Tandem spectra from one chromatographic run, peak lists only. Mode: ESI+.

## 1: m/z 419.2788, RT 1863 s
113.1246,2 127.0790,6 149.0396,11 255.0333,60 268.9157,100 275.2147,12 293.3223,5 301.1844,5 335.1698,4 337.0174,22 338.2923,4 346.1674,2 350.8484,4 359.1302,9 361.2572,5 363.2029,3 373.4030,5 401.3682,12 402.2333,3

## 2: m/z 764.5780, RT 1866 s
364.2915,9 497.7300,12 537.9304,8 600.4410,6 606.7061,15 638.3177,11 653.3459,7 681.7504,7 682.3742,16 683.4512,13 697.0747,18 703.6561,7 704.7859,26 705.6144,9 708.2652,8 721.5010,7 729.6412,8 730.7217,7 734.8342,7 745.6395,14 746.5624,100 747.5349,14

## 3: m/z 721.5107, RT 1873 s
184.0406,41 185.0095,21 387.2634,17 397.2531,47 443.1605,17 493.2535,21 545.4880,17 571.2636,17 580.9734,30 597.5266,33 623.7726,18 636.3208,19 638.1207,20 639.2272,49 647.5239,24 653.2678,73 660.7968,30 661.4727,32 662.4555,19 663.4337,86 703.4160,100 704.1430,32

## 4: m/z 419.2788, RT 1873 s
113.1370,3 127.1519,9 149.0671,7 187.0946,4 244.7679,3 254.9004,62 268.0897,2 268.9827,100 275.1002,16 278.7361,3 293.1036,13 301.2740,13 303.1285,3 336.9482,25 351.0075,12 359.1537,3 361.3447,4 363.2608,3 373.2990,3 375.4138,4 378.2761,2 401.0609,5

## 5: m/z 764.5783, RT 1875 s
184.0573,13 600.0597,9 607.2225,10 612.6633,10 624.7430,10 640.7848,8 648.3133,11 663.5533,22 679.3193,16 682.1981,33 682.9047,16 690.4236,8 696.2882,17 704.3869,15 705.4819,21 706.4486,9 723.8231,15 728.2046,19 735.4734,15 745.8373,55 746.6000,100 747.7294,20

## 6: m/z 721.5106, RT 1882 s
184.0857,35 365.3846,10 389.2352,13 397.2385,23 437.2577,29 539.6784,10 571.1209,22 577.2652,15 581.4683,12 595.5319,15 603.3358,12 636.4236,27 639.1898,100 652.4005,23 653.2501,23 658.8880,11 661.3493,32 663.3864,44 689.7367,11 702.6511,14 703.6514,37 704.5158,43

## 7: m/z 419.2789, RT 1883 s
113.1129,3 122.9912,2 127.1602,8 149.0377,11 227.1115,2 249.2857,2 254.9569,100 268.9807,91 275.2947,7 303.2482,3 334.2803,3 336.1614,3 337.1333,24 338.4119,3 350.8939,5 359.1664,5 361.3117,16 377.2063,3 378.3238,3 387.3815,3 401.3643,14 402.3498,4

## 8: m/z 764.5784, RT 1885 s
379.4370,7 495.5026,9 559.6718,8 577.1760,9 614.9208,24 623.7805,15 624.4948,13 646.7010,9 663.5088,38 672.1517,7 679.6127,7 682.3881,43 683.4019,34 696.1976,16 701.3374,8 704.7977,16 706.9373,21 716.6268,20 728.7360,11 745.4615,24 746.6234,100 747.7404,27

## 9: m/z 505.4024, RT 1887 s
164.9142,13 253.0769,19 300.3377,17 329.2432,22 341.2557,25 343.2257,14 355.0356,12 361.3369,17 365.2089,15 405.2499,22 419.0652,15 423.2772,100 424.2025,18 431.3181,19 437.1985,43 445.3213,63 447.2816,27 461.1700,35 477.3472,15 487.4743,92 488.4815,95 496.7761,39

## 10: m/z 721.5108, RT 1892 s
184.1590,46 237.0583,13 421.1424,18 423.3660,18 437.1525,35 500.8756,17 533.1754,19 557.3926,13 570.9263,22 571.7938,17 581.3293,28 597.4715,27 605.3983,22 619.4727,19 622.7709,14 623.5869,18 639.0705,100 653.3252,30 661.3564,34 663.4825,73 685.3857,21 703.5238,50

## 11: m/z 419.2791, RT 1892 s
127.1260,9 149.0489,3 186.9699,3 219.1013,3 254.8961,87 263.1718,3 268.9000,100 273.9193,3 275.0531,18 291.0834,3 293.1719,9 301.2368,5 303.1674,2 320.9019,3 336.3900,6 337.0718,17 345.0811,6 351.1450,9 359.2545,6 361.2560,6 400.4608,7 401.4867,14

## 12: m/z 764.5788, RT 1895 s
189.1705,9 535.4918,9 537.6459,9 594.5663,9 600.6584,19 606.3654,9 614.7642,15 636.1227,9 663.4783,20 679.2640,15 682.1492,25 683.1361,11 690.5475,13 696.1177,32 697.0860,23 703.9562,11 705.5107,10 706.5696,31 730.3968,10 745.5698,23 746.5629,100 747.2565,14

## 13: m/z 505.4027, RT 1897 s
179.1657,8 241.1737,8 253.0054,21 281.9898,9 323.0629,12 354.2341,8 354.9749,9 365.2372,8 378.3423,12 389.3368,15 417.2671,23 420.7308,15 423.2205,65 431.4121,12 437.0518,26 445.3711,58 446.2472,8 447.3407,20 461.4209,8 487.4303,100 488.2349,31 496.7905,20

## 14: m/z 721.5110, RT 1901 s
184.0659,46 185.1306,10 265.2189,11 356.4264,10 397.3557,31 421.3608,10 465.0482,13 528.3611,10 549.5993,11 571.3470,17 581.5265,19 595.3557,25 636.4415,17 638.4675,16 639.2745,100 647.5439,12 653.3208,18 661.6981,28 663.4092,59 699.2850,9 703.0335,15 703.8566,18

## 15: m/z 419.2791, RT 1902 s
149.0517,9 187.0326,4 196.8387,2 245.1031,2 254.1891,3 254.9742,83 267.8438,2 268.9690,100 275.1370,12 293.2732,7 299.2396,3 336.4138,4 337.1662,17 351.0130,9 359.2182,9 361.3660,6 401.4021,13 402.3492,4

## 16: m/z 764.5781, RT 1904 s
522.3397,8 523.1545,9 547.0258,9 595.5435,8 598.9409,10 600.4957,14 614.9717,8 622.3492,9 623.6274,10 624.5397,16 628.4172,15 678.8351,16 681.5813,14 682.4816,39 696.1730,23 696.8876,19 704.6699,14 705.3582,8 706.6082,30 745.9309,41 746.6608,100 747.5420,24

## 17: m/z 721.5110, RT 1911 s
184.0491,54 364.4016,38 387.3438,26 397.2642,77 437.2083,35 479.2304,55 571.1264,31 575.7676,31 577.6898,42 587.5438,28 601.4187,27 609.4995,33 634.4586,22 636.5703,64 639.3597,84 653.0755,61 661.5087,100 663.3851,58 679.1181,22 702.4720,44 703.6053,84 704.6826,32

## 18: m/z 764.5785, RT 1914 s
184.0738,12 476.3588,11 494.8070,16 508.1208,11 553.4157,12 600.5198,10 612.0749,10 614.0356,17 615.0764,17 622.8875,9 624.6215,13 663.6208,18 682.4995,32 686.1956,11 696.2540,31 697.0475,26 704.4803,41 705.6091,13 706.5911,16 745.8407,19 746.6734,100 747.6277,16

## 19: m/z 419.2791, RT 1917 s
148.9881,6 187.0192,5 211.2332,3 254.9602,77 268.9758,100 275.1617,6 278.9632,3 289.0345,4 289.7638,3 292.2972,3 293.2027,3 301.2825,5 336.3650,5 337.0843,9 351.1828,8 359.3249,7 361.2017,6 401.4429,15 402.3356,9

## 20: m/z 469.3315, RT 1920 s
170.9743,5 213.1606,2 329.1427,100 343.0615,6 352.9018,5 387.1011,23 401.1413,3 409.0051,5 411.2896,13 451.2459,8 452.2695,5 460.7635,2 469.3362,58

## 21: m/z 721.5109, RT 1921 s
184.0761,35 397.3339,46 430.8173,17 437.2142,38 453.2767,25 499.3347,21 503.0831,17 557.2540,32 570.6189,30 571.7000,30 577.0732,23 581.3204,46 583.5626,17 597.4201,24 636.4598,18 639.3223,100 652.8444,33 661.4321,43 663.5684,48 685.5830,25 703.6989,60 704.6338,35

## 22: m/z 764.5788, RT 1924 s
483.5016,9 505.2527,13 538.1039,16 543.3562,10 575.7224,13 614.3821,20 638.1008,10 663.3884,27 673.7466,14 674.6357,11 679.6670,17 682.3890,25 683.3190,22 696.0889,28 697.0490,28 704.3319,18 705.3636,18 706.6186,26 728.4583,15 745.9272,51 746.6122,100 747.5209,18

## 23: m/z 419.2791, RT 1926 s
149.0280,9 153.1525,3 155.1680,3 167.1057,3 179.1650,3 187.1180,3 247.2790,2 254.9819,68 267.7542,3 268.9908,100 274.1790,3 275.0887,8 293.2577,4 301.3021,3 337.0243,17 345.4154,3 351.1721,9 359.2533,6 361.2831,4 372.6536,2 401.3849,10

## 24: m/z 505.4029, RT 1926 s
241.0299,16 253.2180,47 321.2774,16 335.4148,16 341.3067,27 355.1075,26 363.3676,30 371.4260,15 379.2927,17 407.4634,14 415.3708,14 420.9437,26 423.0976,91 424.3072,17 438.1912,18 445.2794,85 446.2858,55 447.3136,30 459.5229,13 487.5322,100 488.5197,76 497.1916,29

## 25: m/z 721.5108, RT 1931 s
184.0883,10 195.1053,10 380.8736,13 397.2733,30 437.3127,19 443.2562,15 464.2639,11 495.2314,10 515.4084,18 570.6223,12 571.5020,21 575.6921,10 594.8198,17 597.6818,10 639.1572,100 647.4846,16 653.2156,44 661.3434,44 663.3240,50 694.7251,10 702.4946,11 703.6420,19

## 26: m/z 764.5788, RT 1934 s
311.0168,5 493.4773,9 607.4046,5 609.6073,7 614.8975,22 621.3895,8 628.9126,5 663.7519,7 679.2956,11 682.1583,15 683.2013,6 696.1507,18 696.9380,5 701.6189,15 704.5994,18 705.3007,5 706.1036,10 707.4691,5 737.6353,5 745.5482,7 746.6136,100 747.8530,10

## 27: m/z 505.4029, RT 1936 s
233.0919,13 253.0449,30 255.2099,12 278.8988,14 323.1312,15 341.1797,42 355.0378,12 362.3202,13 389.2692,12 417.3039,17 423.2214,86 437.1105,38 444.6763,22 445.3147,39 447.2479,79 448.3240,13 449.3421,13 461.4772,12 463.1491,12 469.3383,14 487.3850,100 488.5343,75

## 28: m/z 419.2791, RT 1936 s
149.0476,6 187.1019,7 255.0085,100 269.0162,96 275.1901,11 292.7208,5 301.2515,7 319.3407,3 337.2425,20 351.1705,4 359.1749,5 361.2038,2 363.3041,5 383.3964,2 400.4100,5 401.3083,7 403.1017,2 410.8402,2

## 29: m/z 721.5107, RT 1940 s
184.1037,43 397.2694,65 437.3255,51 451.3590,16 465.3144,26 482.3385,18 571.1588,30 577.3275,21 578.9045,21 597.5593,57 599.2351,22 633.4476,21 636.4276,15 639.3045,92 648.5970,19 653.1557,51 661.2641,40 663.5052,42 680.5551,19 702.7420,14 703.7109,100 704.4910,33

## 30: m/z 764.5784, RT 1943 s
291.2259,14 491.4657,8 521.5710,9 528.5434,8 600.4908,9 614.9558,32 620.3132,9 623.6528,20 628.8072,19 663.3087,12 681.5709,21 682.3776,25 690.5249,11 696.1469,26 697.1486,22 704.5782,33 705.4271,11 718.2533,8 733.8474,12 745.6932,18 746.5966,100 747.5357,13

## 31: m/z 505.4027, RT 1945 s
205.0708,11 235.2200,11 263.0667,11 268.2624,11 341.1071,18 355.1555,12 360.8600,11 388.1692,15 394.4850,14 419.1942,14 421.4048,23 423.1012,100 433.3893,14 437.0751,43 445.1528,38 446.2896,35 447.4370,38 461.7036,12 487.3454,81 488.4862,79 489.2745,16 496.9079,22

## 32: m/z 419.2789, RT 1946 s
71.0551,2 127.0768,7 149.0568,7 186.8701,6 254.9360,66 265.2509,4 268.9256,100 275.1239,9 301.2174,4 303.0714,3 305.2665,2 336.9552,22 345.2518,3 350.9156,7 356.3993,3 359.2961,5 361.2012,6 383.2111,3 401.3777,6 402.3619,3

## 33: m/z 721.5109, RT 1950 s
184.0502,24 366.8511,16 397.3998,42 438.1097,15 455.2955,11 465.5331,22 489.3828,21 554.1425,14 555.6758,20 559.4099,15 581.4850,27 597.6961,14 603.5202,21 621.4872,12 631.4966,14 634.8602,15 639.2692,100 653.2528,14 661.4687,27 662.6385,12 663.6075,44 703.7103,35

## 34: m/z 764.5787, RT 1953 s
256.2505,9 408.1833,10 513.1414,8 519.5273,9 554.2994,14 607.6574,9 614.0073,17 615.0513,10 622.2740,9 628.9625,7 666.9828,7 679.1901,11 682.2172,38 683.0676,20 696.2003,28 697.1214,17 703.8364,12 704.6284,29 706.4225,9 745.5219,12 746.4996,100 747.3841,18

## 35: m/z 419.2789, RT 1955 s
149.1699,3 186.9988,2 245.2380,2 254.9312,87 255.8791,2 268.3018,5 268.9778,100 269.8834,4 275.1654,12 289.2576,3 293.0618,7 337.1404,29 347.1791,3 350.0819,2 351.1046,4 361.3655,4 401.4816,14

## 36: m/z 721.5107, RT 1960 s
184.1447,31 397.3308,100 415.3193,42 437.1694,37 533.5228,24 557.0400,34 576.9827,28 579.3533,36 581.0267,47 581.7375,29 597.6198,79 613.2739,27 636.4260,64 639.2441,95 652.2719,24 653.1236,69 661.5713,76 663.3737,97 674.7938,24 675.6271,27 694.7345,34 703.6429,55

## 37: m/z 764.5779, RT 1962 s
184.0685,10 335.3867,7 458.2253,6 485.3356,6 493.4061,6 523.0241,8 600.9041,6 607.5186,11 614.8023,7 620.2454,7 622.6139,8 663.2538,17 671.5444,7 682.4968,27 690.8542,8 696.1567,12 697.0133,24 704.3651,20 735.8019,9 745.6564,24 746.6735,100 747.4655,14

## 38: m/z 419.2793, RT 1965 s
85.0850,3 127.1035,6 149.0482,6 255.0371,55 268.9786,100 275.1813,5 279.0504,3 293.3107,4 301.2726,4 337.1670,10 345.1961,3 351.2009,5 359.2079,4 361.2603,7 363.2068,2 401.0569,16 402.0373,3

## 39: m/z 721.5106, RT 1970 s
184.1165,30 372.1384,12 397.2429,48 437.1444,20 438.3158,13 442.2293,11 494.6956,18 557.2241,29 561.3692,11 577.2502,21 584.9475,13 595.1796,13 597.5457,14 636.1973,26 639.2953,81 653.1556,100 661.3510,34 663.1319,37 686.6050,19 702.6851,36 703.5005,35 704.6301,21

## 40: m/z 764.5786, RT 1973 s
546.1693,8 547.1989,8 596.5428,8 597.2100,9 615.0646,13 621.2054,9 623.5000,17 624.1599,11 624.8745,9 627.7505,14 640.6631,12 663.3296,25 682.0327,34 682.9503,8 696.1890,22 696.9695,21 704.1625,17 705.2512,9 706.4036,37 745.8077,22 746.7062,100 747.7567,9

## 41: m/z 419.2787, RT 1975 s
85.0855,4 127.1163,5 149.0889,5 187.0702,2 254.9301,78 268.9583,100 274.9884,7 299.0348,2 336.8698,19 350.2936,4 351.0715,5 361.2416,6 401.3937,6 402.4953,4

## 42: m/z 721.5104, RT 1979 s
183.9854,67 371.4167,14 397.3290,65 437.2740,21 443.2753,13 465.1891,18 549.0499,13 558.1036,17 571.1282,30 577.2635,13 581.4483,34 597.6201,38 623.5392,17 635.3812,15 638.7135,23 639.3679,100 647.5484,27 653.1843,60 660.9969,14 663.5318,53 695.5847,16 703.6785,96

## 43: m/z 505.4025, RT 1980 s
199.0607,8 235.1776,9 254.9615,7 329.2515,7 354.3921,8 355.1368,8 387.0901,23 389.3904,16 405.4509,11 406.7516,9 420.3513,10 423.1204,67 431.4505,11 433.1430,7 437.2327,47 445.2806,33 446.4744,14 447.2527,35 463.9682,14 487.5476,100 488.3333,28 496.8104,18

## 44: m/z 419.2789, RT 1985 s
126.9892,8 149.0829,6 254.9828,72 255.8200,2 267.9211,4 269.0010,100 275.2086,7 293.1437,6 301.3415,3 303.1530,3 333.6915,2 337.0944,10 351.0838,7 359.2855,6 361.2903,4 363.2427,2 375.6509,2 383.2444,2 401.3220,12

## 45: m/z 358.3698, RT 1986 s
88.1255,4 107.1230,5 145.1414,2 218.0135,4 246.2223,4 266.3082,4 268.3383,4 276.0936,6 290.0961,5 298.2070,6 302.2459,4 315.2957,4 339.4087,35 340.3840,100 341.3229,18 358.3727,87

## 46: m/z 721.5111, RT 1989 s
184.0217,59 366.4291,34 397.3419,52 437.1780,47 443.1474,37 455.2350,36 473.1287,34 554.4131,24 571.0593,36 578.7089,27 581.5103,40 601.3661,25 636.4532,42 639.2029,100 651.9388,39 653.1318,100 653.8190,35 661.4297,37 663.3441,69 665.6061,39 703.7650,35 704.6833,28

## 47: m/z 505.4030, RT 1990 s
244.9556,12 253.2477,12 255.0836,15 343.2682,11 355.0158,32 361.2572,14 389.1912,12 405.4232,19 420.9544,15 423.2151,72 424.0677,14 428.8274,10 437.1438,68 445.3429,48 446.4371,23 447.2821,51 448.4250,16 459.3259,12 469.4221,37 487.3761,98 488.3837,100 497.0226,38

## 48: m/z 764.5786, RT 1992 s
267.3072,10 558.1426,10 583.1819,12 615.0893,12 621.3781,9 622.3250,14 624.5545,15 652.3918,10 679.5056,16 680.3936,17 682.4417,22 683.3895,12 696.2153,23 697.1605,23 703.7048,17 704.6191,24 705.6566,12 706.5991,12 721.2352,12 745.7756,25 746.6417,100 747.7864,11

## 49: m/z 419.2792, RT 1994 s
127.0881,6 149.0344,3 186.9721,4 254.9730,68 268.9391,100 275.2003,7 293.1091,5 301.0669,6 303.1694,3 337.1236,10 350.9803,5 358.2785,3 359.0236,3 361.1930,9 401.2887,13

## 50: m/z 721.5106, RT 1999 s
184.0860,34 314.9382,13 379.3845,16 397.3159,21 437.2713,20 457.1625,22 557.2411,16 567.2385,13 571.0577,42 579.2298,14 581.5342,18 597.4798,28 605.1480,15 623.4771,13 636.4951,34 639.2777,100 647.3813,14 652.8896,13 653.7531,13 661.3782,30 663.4280,36 703.2756,25

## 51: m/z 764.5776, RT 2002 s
194.9503,5 378.8945,6 493.2572,10 600.5981,8 615.1043,6 623.7212,12 624.6042,7 663.5356,15 665.4772,6 679.5463,9 681.3564,6 682.0926,7 682.7008,22 696.9582,10 706.5204,7 720.6135,6 721.4630,14 729.7785,7 733.2805,6 745.6046,14 746.5393,100 747.5281,12

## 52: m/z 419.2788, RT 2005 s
149.0737,3 187.0609,3 254.9394,79 268.9904,100 275.0958,10 279.0475,3 293.1339,4 336.9062,17 351.1429,8 359.2457,4 361.3890,3 401.3530,11 402.3615,2

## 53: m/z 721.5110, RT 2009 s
184.0927,20 338.3233,11 397.3273,48 401.3599,18 464.2960,12 479.7583,18 503.2493,14 504.3674,19 557.2335,12 581.4196,46 585.1091,29 597.5833,53 636.7092,15 639.2632,100 653.4178,54 660.5885,19 661.3926,68 663.4097,54 685.5378,22 702.5986,15 703.5347,35 704.5040,30

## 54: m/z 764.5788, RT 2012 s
595.5218,6 614.6783,16 621.3450,6 628.9463,7 663.4504,17 677.7138,7 679.1588,16 682.3639,23 683.1770,19 691.5963,7 693.8444,8 697.4391,8 702.8808,6 704.3095,13 705.4666,11 706.3078,15 707.1696,7 718.7667,8 733.4351,12 745.6768,19 746.5716,100 747.4882,16

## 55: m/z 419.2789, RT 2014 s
127.1076,7 149.0532,5 167.0936,2 227.2016,2 254.9898,65 261.1246,3 269.0953,100 275.2289,4 283.2110,2 293.1921,4 301.2455,3 331.2717,3 334.1758,3 336.3623,4 337.1987,20 349.7033,2 351.1198,6 359.1896,11 361.2815,4 401.3334,8

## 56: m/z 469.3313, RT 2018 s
170.9717,2 209.0337,2 327.3290,2 329.1848,100 387.2107,17 401.0169,2 409.3076,4 411.2723,13 427.4809,3 450.8827,2 452.4099,3 469.3350,63

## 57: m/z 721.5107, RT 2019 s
181.1786,6 184.0741,20 397.3351,18 437.2502,20 443.3247,11 465.3657,11 540.3907,10 554.4403,6 563.4393,12 571.1271,8 580.8978,6 636.2793,12 638.4470,17 639.3516,56 653.3580,26 655.6375,9 661.2372,14 661.8416,13 663.4521,19 685.9916,8 703.6301,28 721.5059,100

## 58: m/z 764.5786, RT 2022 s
371.1604,11 493.5910,31 510.1318,8 584.2772,13 590.3123,8 607.4360,10 614.3019,11 615.0089,9 621.3645,8 666.6368,8 676.4708,9 679.2715,27 681.5903,15 682.3095,35 696.8454,13 704.4158,19 705.6147,16 706.6430,13 718.1653,18 746.1158,37 746.7531,100 747.8188,23

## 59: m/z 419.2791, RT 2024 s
127.1483,6 141.1688,3 149.1003,9 187.0276,5 254.3192,7 254.9975,90 268.9484,100 275.0287,10 278.9775,3 287.2553,2 293.1823,6 301.2326,3 334.2536,4 336.8349,22 338.0100,3 351.1912,6 355.3691,2 359.1840,3 361.2433,3 401.4099,10

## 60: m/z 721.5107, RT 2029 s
184.0656,30 240.1178,16 356.3546,19 385.0332,17 387.3106,26 397.3577,43 437.3119,29 533.5738,24 557.3508,45 571.2952,32 581.3098,37 585.0410,19 597.3895,17 601.5270,20 623.4907,19 636.5559,32 639.1852,100 653.4856,34 662.4154,25 663.3927,25 693.7929,18 703.8530,43

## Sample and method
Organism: Homo sapiens
Instrument: LTQ Orbitrap Velos
Sample: time: 48 h; treatment: viral protein NSP7 plasmid; strain: HEK293T; material: cells
Project: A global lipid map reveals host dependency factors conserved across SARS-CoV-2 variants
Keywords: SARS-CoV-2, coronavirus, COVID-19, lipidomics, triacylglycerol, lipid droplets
